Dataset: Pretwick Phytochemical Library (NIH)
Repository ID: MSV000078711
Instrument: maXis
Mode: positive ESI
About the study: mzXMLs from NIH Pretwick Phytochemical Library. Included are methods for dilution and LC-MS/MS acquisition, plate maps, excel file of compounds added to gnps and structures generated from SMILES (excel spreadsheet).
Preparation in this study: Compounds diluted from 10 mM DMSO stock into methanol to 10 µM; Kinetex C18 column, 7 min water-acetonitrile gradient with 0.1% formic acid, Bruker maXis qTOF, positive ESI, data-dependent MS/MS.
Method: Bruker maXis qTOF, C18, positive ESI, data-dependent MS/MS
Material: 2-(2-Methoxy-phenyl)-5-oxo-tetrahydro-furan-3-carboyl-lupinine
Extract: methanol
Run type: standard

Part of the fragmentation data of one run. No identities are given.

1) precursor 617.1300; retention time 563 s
**S >30%** 134.941, 180.941, 216.982, 218.976, 234.999, 240.958, 287.055, 385.171, 401.133, 579.321

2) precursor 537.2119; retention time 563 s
**S >30%** 162.966, 198.973, 208.924, 212.945, 253.004, 261.811, 346.875, 403.186, 414.274, 416.310

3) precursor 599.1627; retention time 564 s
**S >30%** 107.984, 162.970, 216.984, 234.998, 236.008, 385.174, 395.798, 403.189, 414.744, 448.954

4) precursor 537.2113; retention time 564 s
**S >30%** 204.996, 216.982, 234.998, 288.853, 297.320, 376.816, 386.174, 388.817, 403.177, 490.315

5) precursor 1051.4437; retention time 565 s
**S >30%** 537.394, 538.397
**M 5-30%** 539.395

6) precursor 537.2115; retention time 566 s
**S >30%** 197.019, 214.919, 226.973, 268.923, 318.856, 328.668, 369.217, 432.732, 450.439, 461.484

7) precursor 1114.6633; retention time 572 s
**S >30%** 194.033, 196.033
**M 5-30%** 181.185, 192.021, 204.009, 204.040, 512.269, 843.483, 914.583, 920.650

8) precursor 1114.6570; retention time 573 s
**S >30%** 194.036, 196.030
**M 5-30%** 176.022, 177.013, 195.039, 204.017, 737.043, 776.792, 941.246, 1042.570

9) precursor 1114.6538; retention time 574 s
**S >30%** 194.033, 196.032
**M 5-30%** 116.020, 155.087, 175.011, 176.028, 195.038, 221.975, 223.993, 1061.600

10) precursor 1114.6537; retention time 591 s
**S >30%** 194.034, 196.031
**M 5-30%** 103.919, 176.025, 192.020, 202.015, 213.986, 696.924, 839.551, 894.890

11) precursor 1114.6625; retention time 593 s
**S >30%** 159.845, 176.031, 194.037, 196.032, 802.080
**M 5-30%** 544.487, 625.865, 706.547, 735.219, 842.004
